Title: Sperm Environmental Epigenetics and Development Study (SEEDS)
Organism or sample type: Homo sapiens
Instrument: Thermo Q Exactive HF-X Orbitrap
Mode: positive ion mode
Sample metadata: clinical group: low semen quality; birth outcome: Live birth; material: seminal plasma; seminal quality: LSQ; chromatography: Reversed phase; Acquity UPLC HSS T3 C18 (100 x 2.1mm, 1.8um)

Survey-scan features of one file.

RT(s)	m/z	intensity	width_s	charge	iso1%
41	86.0318	5.4e6	3	-	-
41	146.0530	4.8e6	3	-	-
41	146.0813	4.6e6	48	-	-
41	117.0547	4.3e6	5	-	-
41	101.0234	4.2e6	3	-	-
41	252.1077	4.2e6	4	-	-
41	83.0604	4.1e6	6	-	-
41	365.1053	3.9e6	5	-	-
41	284.0528	2.9e6	4	-	-
41	124.0393	2.7e6	6	-	-
41	198.0431	2.7e6	4	-	-
41	180.0868	2.6e6	7	-	-
41	283.0188	2.3e6	4	-	-
41	305.1342	2.1e6	7	-	-
41	317.0623	1.9e6	6	-	-
41	255.0645	1.7e6	5	-	-
41	139.0391	1.6e6	9	-	-
41	134.0811	1.9e7	3	-	-
41	105.0547	9.5e6	4	-	-
41	276.1553	9.1e6	4	-	-
41	119.0340	6.2e6	4	-	-
41	132.0644	2.8e6	3	-	-
41	133.0496	1.7e6	7	-	-
42	310.1131	2.3e7	5	1	10
42	132.0738	2.2e7	3	-	-
42	187.0714	1.9e7	5	1	7
42	93.0547	8.8e6	3	-	-
42	292.1026	8.7e6	5	-	-
42	75.0441	7.3e6	4	-	-
42	280.1026	4.5e6	5	-	-
42	111.0554	4.3e6	7	-	-
42	173.0421	4.2e6	5	-	-
42	250.0921	3.8e6	4	-	-
42	314.0981	2.9e6	9	-	-
42	143.0333	2.1e6	14	-	-
42	658.2558	1.8e6	4	-	-
42	89.0598	1.2e6	54	-	-
44	270.1084	1.6e7	3	-	-
44	253.1294	1.3e7	5	-	-
44	302.0982	8.9e6	4	-	-
44	366.1394	8.6e6	6	-	-
44	332.0950	4.8e6	4	-	-
44	259.1400	4.2e6	4	-	-
44	512.1977	4.1e6	6	-	-
44	139.0521	1.2e6	5	-	-
44	150.0551	1.1e6	8	-	-
44	121.0285	1.0e6	11	-	-
45	287.2440	2.3e7	3	-	-
45	98.0601	2.1e7	5	-	-
45	144.1258	1.6e7	3	-	-
45	359.6017	1.2e7	4	-	-
45	282.1182	1.1e7	4	-	-
45	145.0690	1.0e7	5	-	-
45	333.1403	8.9e6	3	-	-
45	108.0445	7.7e6	5	-	-
45	369.1503	7.3e6	7	-	-
45	114.0551	6.1e6	5	-	-
45	341.1553	5.4e6	5	-	-
45	140.0707	5.4e6	4	-	-
45	496.0989	5.0e6	4	-	-
45	143.0817	4.3e6	5	-	-
45	156.0656	4.0e6	5	-	-
45	399.1610	3.7e6	3	-	-
45	263.0873	3.7e6	7	-	-
45	220.0816	3.4e6	7	-	-
45	359.1196	3.0e6	4	-	-
45	170.0448	2.9e6	5	-	-
45	245.0768	2.7e6	7	-	-
45	80.0495	2.6e6	9	-	-
45	110.0238	2.2e6	6	-	-
45	100.0757	2.1e6	7	-	-
45	257.0217	1.9e6	5	-	-
45	100.0394	1.9e6	17	-	-
45	291.1185	1.8e6	6	-	-
45	159.0765	1.8e6	6	-	-
45	215.9954	1.6e6	6	-	-
45	219.0976	1.5e6	9	-	-
45	241.5723	1.5e6	5	-	-
45	82.0652	1.3e6	7	-	-
45	185.0923	1.3e6	5	-	-
45	122.0601	1.2e6	8	-	-
45	283.1499	9.7e5	8	-	-
45	218.1136	8.2e5	12	-	-
45	171.0765	2.1e7	4	-	-
45	260.0957	2.1e7	3	-	-
45	296.4004	2.1e7	3	-	-
45	498.1932	1.1e7	5	-	-
45	130.0864	9.2e6	6	-	-
45	203.1027	6.5e6	4	-	-
45	296.6512	6.3e6	4	-	-
45	322.0219	4.0e6	6	-	-
45	213.0869	2.9e6	5	-	-
45	293.0979	2.9e6	4	-	-
45	234.0609	2.2e6	8	-	-
45	192.0867	2.0e6	7	-	-
45	321.0142	1.6e6	7	-	-
45	406.1319	1.4e6	7	-	-
45	129.1388	8.4e5	13	-	-
46	238.0380	1.7e7	4	-	-
46	110.0602	8.6e6	6	-	-
46	257.0766	8.6e6	4	-	-
46	370.1722	7.5e6	6	-	-
46	384.1500	5.2e6	5	-	-
46	246.1084	2.8e6	5	-	-
46	190.1076	1.7e6	7	-	-
46	249.0984	1.7e6	4	-	-
46	206.1022	1.6e6	5	-	-
46	306.0496	1.3e6	8	-	-
46	234.0972	1.1e6	11	-	-
47	134.1177	1.2e7	8	-	-
47	241.0707	1.2e7	6	-	-
47	190.0711	1.2e7	3	-	-
47	274.0920	1.1e7	12	1	12
47	176.0919	6.3e6	7	-	-
47	249.0569	5.1e6	4	-	-
47	139.5311	3.8e6	6	-	-
47	314.0845	2.6e6	4	-	-
47	130.5259	2.1e6	5	-	-
47	148.5364	1.7e6	4	-	-
47	201.0870	1.6e6	6	-	-
47	276.0166	1.2e6	5	-	-
47	184.0970	1.1e6	12	-	-
48	160.0606	6.0e6	6	-	-
48	159.0629	5.2e6	4	-	-
48	101.0598	3.6e6	6	-	-
48	212.5600	2.5e6	8	-	-
48	142.0500	2.2e6	10	-	-
48	86.0601	1.7e6	18	-	-
49	101.0234	2.2e7	5	-	-
49	83.0128	1.1e7	5	-	-
49	157.0131	9.0e6	4	-	-
49	115.0391	7.8e6	8	-	-
49	193.0344	7.5e6	5	-	-
49	103.0391	7.0e6	31	-	-
49	89.0234	4.7e6	5	-	-
49	226.5392	3.2e6	5	-	-
49	147.0290	2.5e6	5	-	-
49	306.0819	2.4e6	5	-	-
49	143.0340	2.4e6	13	-	-
49	210.0609	2.3e6	5	-	-
49	197.5366	2.2e6	4	-	-
49	228.0867	1.7e6	11	-	-
51	319.1401	2.0e7	4	1	16
51	316.6611	1.6e7	3	-	-
51	160.0738	1.5e7	4	2	15
51	91.0391	9.8e6	35	-	-
51	216.0980	4.2e6	5	-	-
51	151.5606	3.9e6	4	-	-
51	126.0221	3.2e6	7	-	-
51	265.0005	2.8e6	7	-	-
51	185.0422	2.2e6	7	-	-
51	249.0282	1.7e6	7	-	-
51	218.9813	1.4e6	5	-	-
51	292.9589	1.3e6	5	-	-
51	231.0476	1.2e6	13	-	-
51	198.0286	1.1e6	4	-	-
51	182.1024	9.2e5	5	-	-
51	278.0871	8.4e5	4	-	-
52	146.0449	1.1e7	4	-	-
52	128.0344	6.0e6	3	-	-
52	234.9536	2.3e6	5	-	-
52	200.0919	2.1e6	5	-	-
52	194.0483	1.8e6	6	-	-
52	102.1152	1.7e6	10	-	-
52	338.1263	1.6e6	5	-	-
52	152.0050	1.2e6	4	-	-
52	365.0860	1.0e6	5	-	-
52	93.6020	8.2e5	21	-	-
53	314.6378	2.3e7	4	2	26
53	95.0129	2.1e7	4	-	-
53	141.0660	1.9e7	6	-	-
53	141.0184	1.6e7	4	-	-
53	129.0184	1.3e7	6	-	-
53	350.9091	1.0e7	6	2	22
53	132.9584	7.5e6	18	-	-
53	170.0425	5.9e6	3	-	-
53	351.1599	5.8e6	4	-	-
53	123.0554	5.5e6	8	-	-
53	136.9533	5.2e6	19	-	-
53	700.8121	4.7e6	4	-	-
53	113.0234	4.2e6	6	-	-
53	118.9427	3.8e6	19	-	-
53	111.0078	1.9e6	6	-	-
53	131.0341	1.4e6	7	-	-
53	291.0686	9.4e5	9	-	-
54	422.4541	1.4e7	4	2	37
54	422.7049	1.2e7	4	-	-
54	192.1231	7.2e6	5	-	-
54	338.1646	5.6e6	5	-	-
54	562.9369	4.7e6	4	-	-
54	338.3653	4.7e6	5	-	-
54	173.0922	4.6e6	6	-	-
54	198.0432	4.1e6	4	-	-
54	276.9642	2.5e6	5	-	-
54	423.2060	2.2e6	5	-	-
54	563.6055	2.1e6	4	-	-
54	338.5659	1.8e6	4	-	-
54	359.1197	1.5e6	7	-	-
54	148.9758	1.0e6	8	-	-
55	73.0842	2.3e7	6	-	-
